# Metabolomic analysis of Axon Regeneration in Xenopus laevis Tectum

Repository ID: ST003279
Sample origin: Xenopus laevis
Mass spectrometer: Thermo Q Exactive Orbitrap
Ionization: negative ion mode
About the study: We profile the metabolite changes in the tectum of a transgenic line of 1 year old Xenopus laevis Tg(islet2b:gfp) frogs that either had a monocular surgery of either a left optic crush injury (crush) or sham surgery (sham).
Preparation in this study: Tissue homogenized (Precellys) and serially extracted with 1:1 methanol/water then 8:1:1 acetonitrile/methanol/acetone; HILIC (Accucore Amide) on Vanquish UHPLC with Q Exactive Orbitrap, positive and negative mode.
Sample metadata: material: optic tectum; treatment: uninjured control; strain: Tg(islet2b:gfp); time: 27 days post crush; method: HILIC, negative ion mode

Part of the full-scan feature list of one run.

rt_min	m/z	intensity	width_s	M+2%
4.77	189.931	7.1e5	12	-
4.77	84.008	5.0e5	19	-
4.79	91.002	5.2e8	4	-
4.79	137.008	1.5e6	9	-
4.83	91.002	4.8e8	4	-
4.88	91.002	3.4e8	4	-
4.90	82.971	1.1e6	4	-
4.91	91.002	2.5e8	4	-
4.91	160.841	9.9e6	4	-
4.91	164.836	2.8e6	9	-
4.91	187.861	4.7e5	6	-
4.91	135.075	3.8e5	4	-
4.95	160.841	5.5e6	6	-
5.00	134.865	2.8e6	4	-
5.02	91.002	1.5e8	7	-
5.05	112.984	2.8e6	4	-
5.05	190.928	1.2e6	3	-
5.07	91.002	8.5e7	3	-
5.07	160.841	1.8e7	3	-
5.07	132.867	8.0e6	4	-
5.07	164.835	5.6e6	3	11
5.07	134.864	4.2e6	3	-
5.07	218.093	3.8e6	3	-
5.07	208.064	2.9e6	3	34
5.07	136.862	2.2e6	3	-
5.07	173.091	2.1e6	3	-
5.07	205.839	1.5e6	3	-
5.07	207.836	1.4e6	3	-
5.07	201.802	1.2e6	3	-
5.07	187.861	8.1e5	3	62
5.07	136.861	7.8e5	3	-
5.07	170.870	6.4e5	4	-
5.07	256.050	6.2e5	3	35
5.07	286.081	5.7e5	4	-
5.07	193.815	5.5e5	6	-
5.07	209.834	5.1e5	3	-
5.07	137.008	4.9e5	3	-
5.07	257.819	4.7e5	4	-
5.07	82.953	4.6e5	3	-
5.07	235.084	4.6e5	3	-
5.07	221.852	4.5e5	3	-
5.07	172.867	4.3e5	3	-
5.07	219.855	4.0e5	3	-
5.07	138.859	3.8e5	3	-
5.07	163.839	3.8e5	3	-
5.07	180.899	2.9e5	4	-
5.07	158.990	2.8e5	4	-
5.14	91.002	6.0e7	4	3
5.14	80.974	6.5e5	4	-
5.18	91.002	1.9e8	4	1
5.18	172.087	2.6e7	4	-
5.18	132.867	1.7e7	3	-
5.18	197.808	5.9e6	4	50
5.18	195.810	4.8e6	4	-
5.18	136.862	4.3e6	5	-
5.18	112.985	3.2e6	5	-
5.18	208.064	1.8e6	4	29
5.18	158.846	1.7e6	4	-
5.18	105.018	1.4e6	5	-
5.18	136.861	9.8e5	5	-
5.18	146.938	9.7e5	5	-
5.18	166.832	9.2e5	4	-
5.18	255.822	7.6e5	3	-
5.18	257.819	7.3e5	3	-
5.18	161.842	6.7e5	4	94
5.18	201.802	6.3e5	4	-
5.18	204.944	6.0e5	4	5
5.18	214.135	4.7e5	4	-
5.18	200.119	3.7e5	4	-
5.18	193.815	2.9e5	4	-
5.18	235.926	2.7e5	5	-
5.19	91.002	9.3e7	4	2
5.19	162.838	1.1e7	4	72
5.19	190.928	5.0e6	4	1
5.19	134.865	3.8e6	5	-
5.19	218.093	2.6e6	4	-
5.19	187.861	2.1e6	4	-
5.19	80.974	1.5e6	3	-
5.19	170.870	1.4e6	4	-
5.19	138.859	1.0e6	4	-
5.19	180.899	8.0e5	4	-
5.19	205.839	7.8e5	4	-
5.19	207.836	6.2e5	4	-
5.19	189.931	5.7e5	4	-
5.19	235.084	5.1e5	4	-
5.19	256.050	4.9e5	4	-
5.19	215.868	3.2e5	6	-
5.19	188.933	2.8e5	4	-
5.21	134.864	2.4e7	3	-
5.21	123.901	1.3e6	5	-
5.21	82.953	1.3e6	3	-
5.21	223.799	7.3e5	4	55
5.21	125.899	5.6e5	4	-
5.21	107.993	4.1e5	4	-
5.21	158.990	4.0e5	5	-
5.21	84.950	4.0e5	5	-
5.21	336.859	3.9e5	4	-
5.21	125.898	3.6e5	4	-
5.21	165.001	2.7e5	4	-
5.30	91.002	2.2e7	5	4
5.30	162.838	9.1e6	4	-
5.30	134.864	8.1e6	5	-
5.30	136.862	2.7e6	5	-
5.30	187.861	6.2e5	4	-
5.30	158.846	5.7e5	4	-
5.30	207.837	4.8e5	4	-
5.30	189.858	3.7e5	5	-
5.30	235.084	3.6e5	5	-
5.30	256.050	3.5e5	4	-
5.30	82.953	2.8e5	6	-
5.30	166.833	2.8e5	4	-
5.32	91.002	9.9e7	3	1
5.32	160.841	7.7e6	4	1
5.32	112.985	4.9e6	4	-
5.32	92.006	2.1e6	4	-
5.32	218.093	1.7e6	3	-
5.32	134.865	1.4e6	5	-
5.32	80.974	1.4e6	4	-
5.32	105.018	7.7e5	4	-
5.32	82.953	6.9e5	4	-
5.32	82.971	5.2e5	4	-
5.32	286.081	5.1e5	5	-
5.32	193.815	3.8e5	4	-
5.32	158.990	3.1e5	4	-
5.37	160.841	2.2e6	4	-
5.37	132.867	1.3e6	8	-
5.39	193.815	3.1e5	4	-
5.39	92.006	2.6e5	4	-
5.40	144.923	5.8e5	5	-
5.42	134.894	5.1e5	4	-
5.42	116.927	4.0e5	3	-
5.46	91.003	3.4e7	4	1
5.46	172.088	2.9e7	4	-
5.46	197.808	1.6e7	4	49
5.46	195.811	1.3e7	4	-
5.46	134.894	1.1e7	3	-
5.46	136.891	3.4e6	3	-
5.46	208.065	3.2e6	4	32
5.46	160.842	2.2e6	4	-
5.46	201.802	1.6e6	4	7
5.46	257.820	1.5e6	4	-
5.46	255.823	1.4e6	4	-
5.46	153.868	1.2e6	3	-
5.46	135.894	1.2e6	3	33
5.46	132.923	9.8e5	3	-
5.46	189.921	9.4e5	4	-
5.46	205.840	9.1e5	4	-
5.46	207.837	8.6e5	4	-
5.46	155.865	7.7e5	3	-
5.46	92.006	7.0e5	7	-
5.46	193.815	7.0e5	4	-
5.46	179.892	6.2e5	3	-
5.46	186.103	5.7e5	3	-
5.46	214.135	5.5e5	4	-
5.46	132.899	5.4e5	3	-
5.46	150.889	4.9e5	4	-
5.46	99.925	4.7e5	4	-
5.46	132.867	4.6e5	4	-
5.46	259.817	4.5e5	4	-
5.46	142.928	4.5e5	3	-
5.46	200.119	4.3e5	4	-
5.46	169.863	4.1e5	3	-
5.46	128.959	3.7e5	4	-
5.46	219.855	3.5e5	4	-
5.46	160.918	3.3e5	4	-
5.46	221.852	3.3e5	4	-
5.46	116.920	3.1e5	3	-
5.46	117.928	2.9e5	4	-
5.46	209.834	2.8e5	4	-
5.46	173.085	2.8e5	4	-
5.47	91.002	2.6e7	8	1
5.49	134.894	1.5e6	5	-
5.52	91.002	8.1e6	4	-
5.63	91.002	2.7e7	4	1
5.63	144.923	5.8e6	4	3
5.63	173.091	1.2e6	4	-
5.63	136.891	1.1e6	4	-
5.63	116.928	1.0e6	4	-
5.63	145.923	6.4e5	4	-
5.63	132.923	6.4e5	4	-
5.63	92.006	5.9e5	6	-
5.63	180.973	3.2e5	4	-
5.63	82.953	2.8e5	4	-
5.63	102.956	2.7e5	4	-
5.63	142.928	2.7e5	4	-
5.63	105.018	2.6e5	4	-
5.66	91.002	1.2e7	6	2
5.70	134.894	4.8e6	4	-
5.70	112.985	4.7e6	4	-
5.70	115.920	3.0e6	4	-
5.70	116.927	1.8e6	4	-
5.70	136.891	1.4e6	4	-
5.70	132.923	1.3e6	4	-
5.70	145.923	9.0e5	6	1
5.70	135.894	5.1e5	8	29
5.70	80.974	5.0e5	6	-
5.70	185.076	4.5e5	4	-
5.70	142.928	4.0e5	7	-
5.75	91.002	2.4e7	7	1
5.75	172.087	1.8e7	7	-
5.75	112.985	7.2e6	6	1
5.75	208.064	2.4e6	4	32
5.75	231.082	2.2e6	7	-
5.75	221.053	2.0e6	6	-
5.75	218.093	1.8e6	6	-
5.75	132.923	1.2e6	3	-
5.75	180.973	8.2e5	4	-
5.75	223.050	6.5e5	7	-
5.75	185.076	5.7e5	3	-
5.75	189.921	4.4e5	4	-
5.75	102.956	3.6e5	4	-
5.75	186.103	3.6e5	6	-
5.75	214.135	3.4e5	7	-
5.75	105.018	3.1e5	5	-
5.75	248.961	3.1e5	4	-
5.75	200.119	3.0e5	7	-
5.75	286.081	3.0e5	7	-
5.75	299.070	2.9e5	7	-
5.77	91.002	9.3e6	4	2
5.80	221.053	5.6e5	4	-
5.91	160.841	4.1e5	5	-
5.91	136.862	2.9e5	4	-
5.93	162.838	6.6e5	4	32
5.94	91.002	4.5e6	4	-
5.94	172.087	3.9e6	7	-
5.94	132.867	1.7e6	6	-
5.94	112.984	1.3e6	8	-
5.94	134.864	1.3e6	4	-
5.94	208.064	1.0e6	8	33
5.94	221.053	5.3e5	6	-
5.94	136.862	3.9e5	6	-
5.94	218.093	3.7e5	7	-
5.98	91.002	3.4e6	3	-
5.98	112.984	1.0e6	5	-
5.98	136.862	3.1e5	5	-
6.05	91.002	1.4e6	5	-
6.08	112.984	8.4e5	17	-
6.08	134.864	4.7e5	18	-
6.17	91.002	1.3e6	5	-
6.21	91.002	7.8e5	9	-
6.26	91.002	1.1e6	5	-
6.28	134.864	4.2e5	12	-
6.41	91.002	6.2e5	14	-
6.55	91.002	3.7e5	3	-
6.64	91.002	5.0e5	4	-
7.65	91.002	4.6e5	12	-
9.42	91.002	4.1e5	3	-
9.71	91.002	2.7e5	7	-
9.75	160.841	2.9e5	7	-
9.75	162.838	2.8e5	5	-
10.86	91.002	4.7e5	5	-
11.56	162.838	3.1e5	8	-
11.63	160.841	4.5e5	3	-
11.86	160.841	3.2e5	4	-
11.86	162.838	3.0e5	4	-
11.95	197.807	7.2e5	21	48
11.95	160.841	7.1e5	3	95
11.95	195.810	5.5e5	23	-
11.95	172.087	4.1e5	20	-
12.03	160.841	5.5e5	3	-
12.03	162.838	5.2e5	3	-
12.14	91.002	7.3e5	9	-
12.21	162.838	5.8e5	4	30
12.21	91.002	4.1e5	6	-
12.24	172.087	5.5e5	6	-
12.24	197.807	4.3e5	4	49
12.24	195.810	3.4e5	4	-
12.33	160.841	2.7e5	4	-
12.33	162.838	2.7e5	4	-
12.43	160.841	4.6e5	3	96
12.43	172.087	2.7e5	6	-
12.73	160.841	2.9e5	5	-
12.75	91.002	1.4e6	7	1
12.75	160.841	8.6e5	4	-
12.77	199.805	3.9e5	5	22
12.84	91.002	1.3e6	4	-
12.84	197.807	1.2e6	4	-
12.84	195.810	9.1e5	4	-
12.84	172.087	6.4e5	4	-
12.91	197.808	1.3e6	4	45
12.91	195.810	9.5e5	4	-
12.91	172.087	6.0e5	4	-
13.10	197.807	1.0e6	6	46
13.10	195.810	7.7e5	6	-
13.10	160.841	3.8e5	6	-
13.10	162.838	3.6e5	4	-
13.15	91.002	6.0e5	4	-
13.15	162.838	2.7e5	5	-
13.20	172.087	4.1e5	10	-
13.36	91.002	9.5e5	6	2
13.41	197.807	1.1e6	4	46
13.41	195.810	8.3e5	4	-
13.41	172.087	4.3e5	4	-
13.55	160.841	2.8e5	4	-
13.55	162.838	2.7e5	4	-
13.62	197.807	1.1e6	4	-
13.62	195.810	8.5e5	4	1
13.62	199.805	5.2e5	4	-
13.62	172.087	5.0e5	9	-
13.64	91.002	3.9e5	5	3
13.83	197.808	1.2e6	4	-
13.83	195.810	8.8e5	4	-
13.83	172.087	4.3e5	5	-
13.92	199.805	7.4e5	4	22
14.06	197.807	1.1e6	6	-
14.06	195.810	8.8e5	6	-
14.06	199.805	5.2e5	6	-
14.16	197.807	9.4e5	4	-
14.34	172.087	4.2e5	9	1
14.39	197.807	1.3e6	8	45
14.39	195.810	9.8e5	8	-
14.46	197.807	1.5e6	10	46
14.46	195.810	1.1e6	10	-
14.75	197.807	2.0e6	4	46
14.75	172.087	7.1e5	4	1
15.00	91.002	4.3e5	5	-
